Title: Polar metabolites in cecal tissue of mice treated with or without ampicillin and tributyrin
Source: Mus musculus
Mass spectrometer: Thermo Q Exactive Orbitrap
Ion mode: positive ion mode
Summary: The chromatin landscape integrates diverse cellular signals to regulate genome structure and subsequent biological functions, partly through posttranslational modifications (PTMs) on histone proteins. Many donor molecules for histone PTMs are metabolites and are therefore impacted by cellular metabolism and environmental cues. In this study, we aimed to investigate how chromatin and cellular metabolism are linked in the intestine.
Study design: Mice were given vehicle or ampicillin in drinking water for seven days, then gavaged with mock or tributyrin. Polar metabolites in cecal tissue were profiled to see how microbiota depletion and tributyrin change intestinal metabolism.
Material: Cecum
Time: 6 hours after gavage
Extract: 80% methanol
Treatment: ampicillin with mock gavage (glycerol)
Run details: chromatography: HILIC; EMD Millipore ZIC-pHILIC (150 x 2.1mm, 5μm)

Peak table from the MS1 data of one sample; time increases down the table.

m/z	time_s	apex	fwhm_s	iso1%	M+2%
234.133	266	2.0e5	17	11	-
208.154	266	1.1e5	39	-	-
116.107	266	7.6e4	52	-	-
227.175	266	7.3e4	50	-	-
382.143	266	5.9e4	26	-	-
835.532	267	4.5e5	37	-	-
580.433	267	1.5e5	39	36	-
811.531	267	8.2e4	33	-	-
866.583	267	6.1e4	41	-	-
453.167	267	5.7e4	15	-	-
204.105	268	8.5e4	15	-	-
841.577	268	2.8e5	40	34	12
834.527	268	1.0e5	35	-	-
585.270	268	8.5e4	26	-	-
578.418	268	5.6e4	26	-	-
856.579	268	5.0e4	41	-	-
574.490	268	4.8e4	35	-	-
78.956	270	4.5e4	70	-	-
786.526	270	1.6e5	20	-	-
810.528	270	1.5e5	37	-	-
680.479	270	4.6e4	29	-	-
800.615	270	4.6e4	22	-	-
452.373	272	2.4e5	33	-	-
454.389	272	1.5e5	46	37	-
549.487	272	9.3e4	37	-	-
808.510	272	5.2e4	28	-	-
809.516	272	4.8e4	35	-	-
719.570	274	2.1e5	46	-	-
817.575	274	5.2e4	22	-	-
450.358	276	1.3e5	28	-	-
592.469	276	5.1e4	31	-	-
258.116	277	7.0e4	29	-	-
429.377	277	5.0e4	31	-	-
72.972	277	5.0e4	17	-	-
816.569	278	1.1e5	29	-	-
787.532	278	8.0e4	18	-	-
453.377	278	6.6e4	29	-	-
844.605	278	5.7e4	31	-	-
139.112	279	1.9e5	20	11	-
125.107	279	1.0e5	318	-	-
96.044	279	6.9e4	151	-	-
552.402	279	2.0e5	24	33	-
496.272	279	7.2e4	13	-	-
566.454	279	6.7e4	22	-	-
426.358	281	5.8e5	18	29	-
124.087	281	3.3e5	20	-	-
64.016	281	2.4e5	50	-	-
122.027	281	2.2e5	22	-	-
428.374	281	2.0e5	27	-	-
260.131	281	1.7e5	24	-	-
126.034	281	1.2e5	20	-	-
130.123	281	7.5e4	24	-	-
94.929	281	6.6e4	68	-	-
722.587	281	1.1e5	42	28	-
572.370	281	9.2e4	15	-	-
126.022	283	1.5e5	15	-	-
264.127	283	5.0e4	13	-	-
448.342	283	6.1e5	22	29	-
570.357	283	8.7e4	13	-	-
551.390	283	8.2e4	13	-	-
470.131	283	8.0e4	24	-	-
734.270	283	4.8e4	11	-	-
206.139	285	1.7e5	15	11	-
282.137	285	9.3e4	13	-	-
517.331	285	3.4e5	9	-	-
446.326	285	2.5e5	16	36	-
500.304	285	1.5e5	9	-	-
622.393	285	7.2e4	13	-	-
548.407	285	6.1e4	11	-	-
502.157	285	5.1e4	9	-	-
483.170	285	4.5e4	15	-	-
190.144	286	5.3e5	64	10	-
60.045	286	5.2e5	200	-	-
335.212	286	4.3e5	11	17	-
248.107	286	1.2e5	9	-	-
371.326	286	7.1e4	11	-	-
187.144	286	6.2e4	13	-	-
244.100	286	5.4e4	22	-	-
108.081	286	4.7e4	219	-	-
464.283	287	6.1e5	11	24	-
534.295	287	3.4e5	9	-	-
556.329	287	3.0e5	9	-	-
550.386	287	2.9e5	15	-	-
538.386	287	2.7e5	18	37	-
548.371	287	2.4e5	13	-	-
562.328	287	1.5e5	11	-	-
506.360	287	1.5e5	14	-	-
451.320	287	6.1e4	7	-	-
491.300	287	6.0e4	13	-	-
398.326	288	5.4e5	9	26	-
125.071	288	3.6e5	16	-	-
396.311	288	2.5e5	7	-	-
250.111	288	1.3e5	7	-	-
72.973	288	1.2e5	29	-	-
245.186	288	1.2e5	9	-	-
142.123	288	1.1e5	11	-	-
386.326	288	1.1e5	9	-	-
263.149	288	9.9e4	5	-	-
220.100	288	9.5e4	7	-	-
422.326	288	9.4e4	11	-	-
394.295	288	8.5e4	9	-	-
398.241	288	7.6e4	72	-	-
542.324	289	5.6e5	9	32	-
508.376	289	5.2e5	11	29	-
531.309	289	4.4e5	11	33	-
468.368	289	3.8e5	9	-	-
344.279	290	4.8e5	9	22	-
370.295	290	4.6e5	9	25	-
148.097	290	4.3e5	9	-	-
343.295	290	3.2e5	7	20	-
124.052	290	2.7e5	9	-	-
317.189	290	2.5e5	9	-	-
161.092	290	2.5e5	7	-	-
150.058	290	2.1e5	7	-	-
247.167	290	2.1e5	9	-	-
231.170	290	2.1e5	7	-	-
303.174	290	1.9e5	5	-	-
368.279	290	1.8e5	7	-	-
97.040	290	1.7e5	7	-	-
97.065	290	1.7e5	11	-	-
321.196	290	1.4e5	7	-	-
113.071	290	1.3e5	9	-	-
353.174	290	1.1e5	9	-	-
200.074	290	1.0e5	7	-	-
106.065	290	1.0e5	9	-	-
342.264	290	9.2e4	7	-	-
267.134	290	9.1e4	7	-	-
395.175	290	9.0e4	9	-	-
80.049	290	8.6e4	25	-	-
307.181	290	8.4e4	7	-	-
232.100	290	8.2e4	9	-	-
97.076	290	8.2e4	9	-	-
288.126	290	7.5e4	9	-	-
164.082	290	7.5e4	9	-	-
173.128	290	7.3e4	9	-	-
326.378	290	6.6e4	7	-	-
204.081	290	6.3e4	5	-	-
205.097	290	6.3e4	7	-	-
210.092	290	6.0e4	7	-	-
79.041	290	5.9e4	7	-	-
245.138	290	5.8e4	9	-	-
110.071	290	5.8e4	61	-	-
132.011	290	5.7e4	7	-	-
144.065	290	5.4e4	11	-	-
216.069	290	5.3e4	7	-	-
274.165	290	5.2e4	7	-	-
333.263	290	4.8e4	7	-	-
241.143	290	4.7e4	13	-	-
260.149	290	4.6e4	7	-	-
348.274	290	4.5e4	7	-	-
550.277	290	6.0e5	7	25	-
504.308	290	4.8e5	9	36	-
508.340	290	3.3e5	11	26	-
462.297	290	2.9e5	9	-	-
694.464	290	2.6e5	11	-	-
452.313	290	2.6e5	7	-	-
865.407	290	2.4e5	5	-	-
446.259	290	2.2e5	7	-	-
514.283	290	1.5e5	9	-	-
690.433	290	1.5e5	7	-	-
484.282	290	1.5e5	9	-	-
470.384	290	1.4e5	9	-	-
574.277	290	1.4e5	7	-	-
490.286	290	1.3e5	5	-	-
536.371	290	1.3e5	13	-	-
549.375	290	8.2e4	14	-	-
147.076	292	5.3e5	7	-	-
230.175	292	3.8e5	9	12	-
258.243	292	3.4e5	7	12	-
154.050	292	3.3e5	7	-	-
212.164	292	3.0e5	7	-	-
136.039	292	2.2e5	7	-	-
416.337	292	2.2e5	7	23	-
316.248	292	2.2e5	7	-	-
332.331	292	2.1e5	11	-	-
318.300	292	1.8e5	11	22	-
206.085	292	1.7e5	7	-	-
176.128	292	1.6e5	18	-	-
302.196	292	1.5e5	11	-	-
177.066	292	1.3e5	7	-	-
183.102	292	1.2e5	13	-	-
201.112	292	1.2e5	11	-	-
160.043	292	1.1e5	11	-	-
353.232	292	9.2e4	9	-	-
84.044	292	8.6e4	44	-	-
414.321	292	8.2e4	7	-	-
115.050	292	7.3e4	7	-	-
154.063	292	6.9e4	11	-	-
249.133	292	6.6e4	7	-	-
58.065	292	6.1e4	16	-	-
169.097	292	5.2e4	14	-	-
199.096	292	5.1e4	11	-	-
181.107	292	5.1e4	7	-	-
324.137	292	5.0e4	7	-	-
162.055	292	4.9e4	7	-	-
258.170	292	4.8e4	13	-	-
218.102	292	4.7e4	9	-	-
159.113	292	4.6e4	16	-	-
232.118	292	4.6e4	11	-	-
515.315	292	5.8e5	9	-	-
666.433	292	4.7e5	9	51	-
753.447	292	3.4e5	7	-	-
494.361	292	3.1e5	13	41	-
471.281	292	1.9e5	9	-	-
476.277	292	1.4e5	7	-	-
757.454	292	1.4e5	9	-	-
621.306	292	1.3e5	52	-	-
692.448	292	1.1e5	7	-	-
680.412	292	1.1e5	9	-	-
678.433	292	9.6e4	7	-	-
539.283	292	8.3e4	5	-	-
330.264	294	3.9e5	13	19	-
170.092	294	2.7e5	9	-	-
314.232	294	2.2e5	9	-	-
131.081	294	1.2e5	9	-	-
246.134	294	1.0e5	13	-	-
228.269	294	9.5e4	48	-	-
250.128	294	9.4e4	13	-	-
388.305	294	9.1e4	7	-	-
362.253	294	8.7e4	7	-	-
386.290	294	8.7e4	7	-	-
384.274	294	7.7e4	11	-	-
169.086	294	6.7e4	33	-	-
312.217	294	5.5e4	9	-	-
199.108	294	5.2e4	13	-	-
74.071	294	5.1e4	11	-	-
306.181	294	5.0e4	13	-	-
270.315	294	5.0e4	7	-	-
284.331	294	4.8e4	11	-	-
814.556	294	5.8e5	14	47	23
605.550	294	3.2e5	14	42	-
786.527	294	2.3e5	7	32	-
638.401	294	1.9e5	9	-	-
810.527	294	1.5e5	7	47	-
610.371	294	1.2e5	11	-	-
835.532	294	9.2e4	11	-	-
773.587	294	9.1e4	50	-	-
796.619	294	9.0e4	20	-	-
578.522	294	7.8e4	16	-	-
741.525	294	6.2e4	57	-	-
566.453	294	4.9e4	9	-	-
196.076	295	5.9e5	9	-	-
198.149	295	4.2e5	13	-	-
216.159	295	4.1e5	13	12	-
204.069	295	1.1e5	14	-	-
204.087	295	6.3e4	13	-	-
762.528	296	3.3e5	14	52	-
790.619	296	1.7e5	66	-	-
838.629	296	1.5e5	72	-	-
767.540	296	9.3e4	52	-	-
608.464	296	8.8e4	15	-	-
795.608	296	8.0e4	52	-	-
842.582	296	8.0e4	13	-	-
625.518	296	7.4e4	15	-	-
785.651	296	7.2e4	41	-	-
844.605	296	7.0e4	11	-	-
714.506	296	6.1e4	54	-	-
866.587	296	5.9e4	7	-	-
127.050	297	2.2e5	11	-	-
204.123	297	2.1e5	16	-	-
304.300	297	1.7e5	15	20	-
187.096	297	1.4e5	15	-	-
87.055	297	9.6e4	18	-	-
296.099	297	7.1e4	11	-	-
188.092	297	6.2e4	16	-	-
284.295	297	4.6e4	13	-	-
690.506	298	1.7e5	48	52	-
743.541	298	9.2e4	72	-	-
778.573	298	6.8e4	68	-	-
771.608	298	6.2e4	48	-	-
754.536	298	6.1e4	31	-	-
794.567	298	5.9e4	76	-	-
765.525	298	5.5e4	42	-	-
477.139	298	5.1e4	9	-	-
235.119	299	4.7e5	13	9	-
126.055	299	1.3e5	13	-	-
154.097	299	5.9e4	15	-	-
176.092	299	5.4e4	26	-	-
837.617	299	9.1e4	76	-	-
692.521	299	8.8e4	41	53	-
719.539	299	7.9e4	46	36	-
730.572	299	7.5e4	46	-	-
833.587	299	6.2e4	44	-	-
777.561	299	5.5e4	68	-	-
796.584	301	6.9e4	72	-	-
840.640	301	5.1e4	50	-	-
168.102	303	1.2e5	15	-	-
158.098	303	6.5e4	17	-	-
637.305	303	1.2e5	68	-	-
706.537	303	7.9e4	66	-	-
475.325	303	7.2e4	33	-	-
767.577	303	6.9e4	74	-	-
531.274	303	5.4e4	55	-	-
116.070	305	5.7e5	29	6	-
288.217	305	1.5e5	22	16	-
106.086	306	5.0e5	15	4	-
655.335	312	9.1e4	65	20	-
132.077	314	6.4e4	157	-	-
139.050	314	5.3e4	19	-	-
776.557	316	1.0e5	78	-	-
535.321	318	5.3e4	7	-	-
100.076	319	5.6e5	176	5	-
638.335	320	7.1e4	66	40	-
703.546	322	5.3e4	17	-	-
344.243	325	6.4e4	13	-	-
603.293	325	1.1e5	28	-	-
245.138	327	1.2e5	17	-	-
280.175	327	7.6e4	15	-	-
103.050	329	6.7e4	22	-	-
75.055	329	4.6e4	30	-	-
583.324	329	2.3e5	26	34	-
663.453	329	7.0e4	132	-	-
623.318	329	4.8e4	30	34	-
351.017	331	5.6e5	11	17	4
250.093	331	4.2e5	19	10	-
368.043	331	1.3e5	11	-	-
151.061	331	7.9e4	19	-	-
271.060	331	7.5e4	18	-	-
601.334	331	1.7e5	30	33	-
581.308	331	1.6e5	22	35	-
595.349	331	1.3e5	26	53	-
668.300	331	5.5e4	41	-	-
160.043	332	2.2e5	24	9	-
450.270	333	1.4e5	13	21	-
599.319	333	1.3e5	24	38	-
593.333	333	1.0e5	71	-	-
792.591	333	4.7e4	63	-	-
181.053	334	1.2e5	15	-	-
117.054	334	1.1e5	17	-	-
71.049	334	6.0e4	18	-	-
526.314	335	4.2e5	26	24	5
217.107	336	8.7e4	17	-	-
72.973	336	6.7e4	24	-	-
252.144	336	6.4e4	15	-	-
313.176	336	5.8e4	135	-	-
579.292	336	2.7e5	20	30	-
597.303	336	2.4e5	20	27	-
667.297	336	1.4e5	42	-	-
703.546	336	5.2e4	17	-	-
185.081	338	8.3e4	26	-	-
407.239	338	6.5e4	24	-	-
257.149	338	5.3e4	123	-	-
524.298	338	2.4e5	28	30	-
865.407	338	8.0e4	17	52	-
324.137	340	1.7e5	26	23	-
217.155	340	8.1e4	22	-	-
238.107	340	6.2e4	20	-	-
140.071	340	5.5e4	29	-	-
573.303	340	1.6e5	20	26	-
652.402	340	4.5e4	22	-	-
362.253	342	1.4e5	20	21	-
174.112	342	7.7e4	28	-	-
187.096	342	6.9e4	20	-	-
555.292	342	2.1e5	18	-	-
482.285	342	9.6e4	22	-	-
522.282	342	6.2e4	24	27	-
184.133	347	1.5e5	15	-	-
619.362	347	1.2e5	18	34	-
536.326	347	8.4e4	20	16	-
482.272	347	6.6e4	31	50	-
727.386	347	6.0e4	20	-	-
202.144	349	1.5e5	15	-	-
255.065	349	8.8e4	11	-	-
164.092	349	7.2e4	17	-	-
195.073	349	5.7e4	18	-	-
554.254	349	1.5e5	24	29	-
686.404	349	6.9e4	20	-	-
612.228	349	5.7e4	18	33	-
234.134	351	4.8e4	26	-	-
234.116	351	4.5e4	18	-	-
186.076	351	4.5e4	31	-	-
531.310	351	5.0e4	28	32	-
72.973	353	7.8e4	15	-	-
538.281	353	3.0e5	22	29	-
275.142	355	4.5e5	15	13	6
166.065	355	4.9e4	22	-	-
774.541	355	7.7e4	74	-	-
122.027	356	5.2e5	26	-	-
97.065	356	2.8e5	30	-	-
279.149	356	2.7e5	15	10	-
128.070	356	1.7e5	22	-	-
222.092	356	1.4e5	35	-	-
145.097	356	1.3e5	19	-	-
174.149	356	8.3e4	26	-	-
237.123	356	5.1e4	17	-	-
767.457	357	1.5e5	26	39	12
126.034	358	2.1e5	24	-	-
162.058	358	9.3e4	19	-	-
248.132	358	7.6e4	13	-	-
206.048	358	6.1e4	20	-	-
332.243	358	6.0e4	19	-	-
804.550	359	6.9e4	20	-	-
796.524	359	4.6e4	26	57	-
798.538	359	4.5e4	21	52	-
218.085	360	3.0e5	37	12	-
154.086	360	7.1e4	71	-	-
171.065	362	7.5e4	22	-	-
306.181	362	5.4e4	59	-	-
76.039	362	5.3e4	112	-	-
567.404	362	9.7e4	65	40	-
